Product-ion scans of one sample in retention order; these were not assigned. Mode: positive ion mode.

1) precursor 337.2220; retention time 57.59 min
```
57.0640;51
58.8961;60
69.0100;25
71.0071;24
83.0591;35
85.0100;20
85.9621;17
87.0560;100
94.9431;25
105.1060;24
108.9160;14
134.9571;14
147.0990;14
189.2170;13
195.1501;19
221.1631;39
256.9800;14
272.7771;18
275.1710;20
301.2060;26
308.8200;19
319.1950;17
```

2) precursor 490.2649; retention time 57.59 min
```
72.9830;21
87.8800;15
99.0250;100
102.0840;24
110.9620;12
143.0961;17
147.1280;13
163.2000;18
229.0401;27
236.9851;11
283.2331;11
318.3771;11
329.1981;13
345.9611;16
349.1470;15
376.0150;11
393.7151;29
401.2380;27
419.7210;25
420.1600;12
429.0011;19
444.1690;24
```

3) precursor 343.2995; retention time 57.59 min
```
54.9640;12
57.0210;20
69.0151;11
72.9810;36
75.0150;24
85.9961;9
91.0160;53
93.0700;17
99.0041;15
105.0390;68
111.0140;14
121.0440;9
135.0460;13
148.9720;8
163.0520;100
199.0561;10
220.0150;25
251.1971;8
283.0760;8
301.0050;18
325.2910;10
327.0521;18
```

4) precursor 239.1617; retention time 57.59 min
```
44.9371;14
56.9290;13
58.9970;17
69.0661;20
72.9430;47
74.0450;21
80.9370;11
90.9871;76
91.9810;20
95.0510;13
103.0010;23
105.1241;21
106.0520;17
109.0420;11
117.0890;11
122.0720;16
131.0640;10
157.8321;10
162.9881;19
195.8710;9
209.9890;9
221.9701;100
```

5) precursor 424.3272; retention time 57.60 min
```
69.9550;5
75.0411;4
98.1350;6
99.0650;100
101.0501;10
128.8921;5
157.0180;4
191.2100;4
195.8670;4
226.7850;8
242.8290;5
255.1240;10
281.8311;4
291.7531;5
296.2670;7
298.1180;6
301.0600;5
331.0460;4
352.2421;9
370.9401;4
387.9750;3
388.3090;3
```

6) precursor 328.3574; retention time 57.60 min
```
54.9470;3
69.0680;2
71.0640;6
72.8920;4
83.0260;4
89.9381;3
90.9920;8
98.9561;6
109.1180;4
110.9010;4
123.1070;4
137.1460;4
154.1870;3
221.0830;94
225.0700;40
226.9040;4
233.0151;4
239.0060;100
246.2400;3
247.9051;2
252.0650;8
311.2010;5
```

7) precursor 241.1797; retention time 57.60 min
```
54.9120;100
56.9750;60
71.0141;15
81.0971;25
95.0910;41
98.8680;14
104.8990;42
112.9970;76
116.9990;19
121.0441;22
127.0941;16
130.9951;17
137.0320;16
140.9530;16
145.1200;17
147.1121;22
149.1691;16
158.8950;20
161.2070;16
173.1090;19
183.0210;26
225.0451;36
```

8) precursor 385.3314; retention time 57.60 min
```
73.0410;16
91.1020;14
99.0210;25
142.0101;3
149.0060;16
159.8450;18
166.9810;13
169.9460;9
172.0450;7
187.9681;3
215.9341;11
221.0901;35
225.0480;100
227.0110;15
239.0791;44
244.0380;18
261.8820;4
281.0240;5
283.0330;6
295.0790;10
298.9720;24
313.1270;3
```

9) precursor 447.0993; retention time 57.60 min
```
56.9610;15
70.9880;24
73.0820;26
75.0090;7
85.1040;29
91.1260;21
99.1070;36
100.0520;16
148.9801;100
150.9500;6
166.9310;34
169.0521;7
223.1130;7
225.0250;10
227.0980;6
326.8400;7
342.8141;11
343.1790;7
358.8780;29
359.8890;18
361.0561;95
431.0881;8
```

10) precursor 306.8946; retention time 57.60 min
```
90.8900;24
95.1051;14
98.9941;26
120.9831;100
146.9970;6
148.9140;27
157.0970;9
160.8381;12
163.0280;15
165.1450;6
169.9450;6
187.0550;7
188.8340;7
213.0740;32
214.9741;6
231.0011;6
235.8821;6
242.9521;16
244.9620;8
248.0890;6
260.9340;9
298.6971;6
```

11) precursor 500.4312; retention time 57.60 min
```
74.0160;100
128.9970;5
154.9370;6
186.0640;5
203.1690;10
205.1561;11
224.1791;5
225.0260;12
225.9531;6
240.1290;7
268.1530;6
274.0770;7
310.1690;9
311.1701;8
376.1091;6
396.2230;5
407.8470;7
416.9531;7
435.8110;5
465.4470;6
477.3061;5
482.4871;5
```

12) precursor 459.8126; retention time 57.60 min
```
73.0300;43
90.9500;35
149.0490;84
149.9241;34
166.9910;65
168.0970;49
221.0230;50
222.0270;48
225.0420;98
225.8890;53
226.2740;28
239.1090;100
239.8780;39
240.2150;23
282.1200;35
294.9001;23
296.2470;31
298.9470;37
300.0890;91
313.6940;20
369.9940;30
370.4470;21
```

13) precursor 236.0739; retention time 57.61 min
```
55.9270;9
56.9551;70
57.9690;31
59.0070;12
71.0260;7
77.0120;8
94.9560;37
101.9460;9
104.0480;28
105.0621;6
107.0090;11
133.0590;16
140.9901;50
149.1550;6
158.9840;9
177.0741;8
179.1181;16
180.0211;55
189.9030;7
208.0891;9
218.2490;6
218.9431;100
```

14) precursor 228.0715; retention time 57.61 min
```
54.9711;100
55.9200;44
56.9740;53
59.9630;48
66.9190;7
70.0480;10
73.0270;29
83.0931;59
88.0291;31
95.0731;10
98.0690;12
104.9510;8
123.1080;8
124.0680;14
144.9411;10
164.0020;9
164.9301;9
170.0251;9
192.1450;13
199.9370;30
210.1100;16
213.7901;7
```

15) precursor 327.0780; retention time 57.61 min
```
56.9550;6
71.0541;2
80.9171;3
91.0101;9
98.9711;27
153.1650;5
154.0780;6
165.0350;2
175.2240;5
216.0871;3
221.1090;79
224.9540;47
226.8391;3
229.9891;6
233.1400;3
233.8551;2
234.1750;3
238.1271;4
239.0300;100
251.9361;6
256.9860;2
268.0861;3
```

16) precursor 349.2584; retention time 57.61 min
```
56.9350;18
80.9970;3
95.0930;7
99.0230;9
100.1090;5
119.9701;6
147.0380;71
148.8670;17
179.1241;10
191.0840;11
199.1521;4
205.0771;4
228.9561;100
230.0291;6
235.1680;7
247.0710;4
271.0131;5
277.0521;6
289.0211;6
312.9060;4
331.0450;8
332.1750;4
```

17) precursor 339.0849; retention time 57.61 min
```
56.9240;100
80.9890;21
83.0900;30
97.0790;29
121.0160;21
123.0680;33
180.9280;22
183.1011;22
196.0610;26
200.8150;24
207.9580;29
209.2490;33
227.9131;33
228.9811;66
244.1310;25
247.2621;40
252.9240;36
254.9310;24
257.1230;22
274.9840;45
303.2660;28
321.2701;40
```

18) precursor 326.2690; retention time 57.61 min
```
57.0010;34
58.9910;100
68.9820;4
70.9810;19
85.0550;13
88.9791;22
101.1050;4
117.0941;15
120.9731;24
121.8650;4
135.9541;5
160.1940;3
165.1091;11
183.0560;19
193.1070;4
225.7680;4
231.1930;5
241.9441;8
249.2910;7
283.9800;6
307.9540;7
308.9390;4
```

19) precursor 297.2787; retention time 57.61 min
```
54.9161;17
56.9040;22
59.0910;5
69.0191;16
70.9820;10
73.9460;7
74.9640;12
81.0590;12
83.0661;12
85.0220;8
91.0750;29
93.0280;9
97.0740;13
99.0021;5
111.0570;6
225.0901;36
226.0610;22
227.0560;100
228.9310;17
267.0621;6
281.1100;11
282.9070;20
```

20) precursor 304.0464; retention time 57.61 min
```
54.9780;6
56.9140;5
69.0770;58
71.0090;6
98.9970;15
111.1210;100
113.0190;16
141.1521;3
143.1680;5
160.0160;6
163.0241;5
164.9231;4
169.9430;3
199.1770;9
202.0620;4
213.2461;3
215.0511;12
219.0050;5
245.1521;3
257.8631;6
270.9711;5
275.8230;5
```

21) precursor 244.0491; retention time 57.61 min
```
83.0970;7
84.1150;6
86.0350;10
99.0220;9
103.0161;4
114.0601;6
115.1251;4
132.9980;6
140.1050;7
144.9070;60
147.0180;4
158.9380;7
159.9950;6
161.0401;54
162.9561;100
178.8590;7
214.8870;8
216.9860;50
219.0510;20
222.0150;18
227.1590;5
234.9700;7
```

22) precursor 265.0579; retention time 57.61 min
```
54.9611;21
59.0120;28
82.9720;35
85.9271;56
101.1170;47
114.9460;35
133.9860;25
135.9090;34
142.0160;46
142.8410;20
153.1290;20
163.0210;20
177.0821;22
177.9570;21
192.8251;37
194.0401;32
199.0901;37
206.2251;49
221.9531;45
224.0670;100
225.0181;25
237.8801;21
```

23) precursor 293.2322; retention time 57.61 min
```
56.9931;4
58.9670;9
69.0191;3
81.0421;4
101.0660;100
112.0040;3
122.9770;6
139.0571;3
142.9841;7
147.0440;5
149.1380;12
153.0700;3
159.0450;4
168.1640;4
181.0841;3
189.1440;3
216.9591;3
220.9660;4
233.2341;4
237.0510;3
257.2160;3
283.1120;3
```

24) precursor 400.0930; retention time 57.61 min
```
56.9400;40
71.0470;33
83.0170;17
84.0860;23
85.9440;31
87.9990;70
89.0700;20
99.0530;24
101.0530;34
111.0030;30
111.9360;17
129.0350;46
199.1010;67
199.9540;44
215.0891;53
240.9611;52
259.0410;100
267.2460;26
299.0310;26
299.9430;21
325.2251;28
382.2151;24
```

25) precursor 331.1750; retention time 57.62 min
```
70.9061;7
86.0670;7
86.9131;5
97.8780;5
98.9621;39
99.9611;6
105.1020;6
113.0930;9
116.9760;6
130.9251;4
146.9870;9
149.0341;100
159.1510;5
191.1521;4
201.8671;7
223.0630;18
225.0051;7
252.7380;6
255.2140;9
271.7701;6
296.8590;4
309.1410;7
```

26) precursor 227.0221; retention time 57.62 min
```
56.9571;2
66.9510;1
69.0370;16
73.0140;2
87.9741;5
95.0310;3
97.0360;2
100.0321;100
101.0840;1
104.9731;2
108.0240;5
109.0750;2
111.1521;2
114.0891;12
115.0940;6
141.0501;1
142.1470;3
146.9390;1
151.0090;2
173.0271;1
183.0750;1
201.1690;1
```

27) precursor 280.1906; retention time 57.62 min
```
56.8960;14
58.8980;5
60.0310;4
87.0641;10
87.9941;5
97.0010;3
101.0690;7
108.9870;3
112.9000;2
123.9830;2
148.9860;97
150.0230;100
161.9990;4
197.1240;2
197.8810;2
202.0790;2
207.1220;4
219.8040;6
237.8931;6
244.8100;2
251.8720;2
254.7501;2
```

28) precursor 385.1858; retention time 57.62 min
```
72.9760;11
90.9740;8
98.9840;9
144.8930;15
149.0720;12
159.9281;11
160.8970;14
163.0030;23
167.0790;8
217.0250;20
219.0520;76
221.0210;9
222.0860;20
225.0340;34
226.0030;53
239.0341;17
239.9970;20
245.0290;100
263.0010;62
296.0651;10
299.9301;13
340.2111;9
```

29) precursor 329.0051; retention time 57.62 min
```
72.9680;9
83.9730;15
90.9681;100
98.9201;62
100.0730;7
123.0280;13
137.0760;7
148.9290;68
157.8150;7
216.9460;23
221.0641;20
221.8180;10
223.1241;25
225.0861;6
225.9870;13
226.8290;6
240.8760;32
242.1330;6
256.1201;13
271.1290;9
287.7331;8
312.3740;6
```

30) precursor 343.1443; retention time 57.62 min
```
68.9930;10
72.9120;68
91.1151;81
92.9461;9
99.0780;31
100.0680;26
100.8950;18
105.1031;100
110.8660;9
123.1450;10
163.0640;100
187.0930;8
202.0160;42
219.8841;31
220.1980;38
228.2540;10
257.0461;9
282.8630;10
315.0481;9
324.9911;16
326.7410;20
327.0570;20
```

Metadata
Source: Homo sapiens
Instrument: Orbitrap Eclipse
Run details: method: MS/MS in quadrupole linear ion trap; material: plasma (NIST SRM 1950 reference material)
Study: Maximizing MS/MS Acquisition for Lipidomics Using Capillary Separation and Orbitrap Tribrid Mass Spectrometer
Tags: lipidomics, nanoLC, tribrid instrument
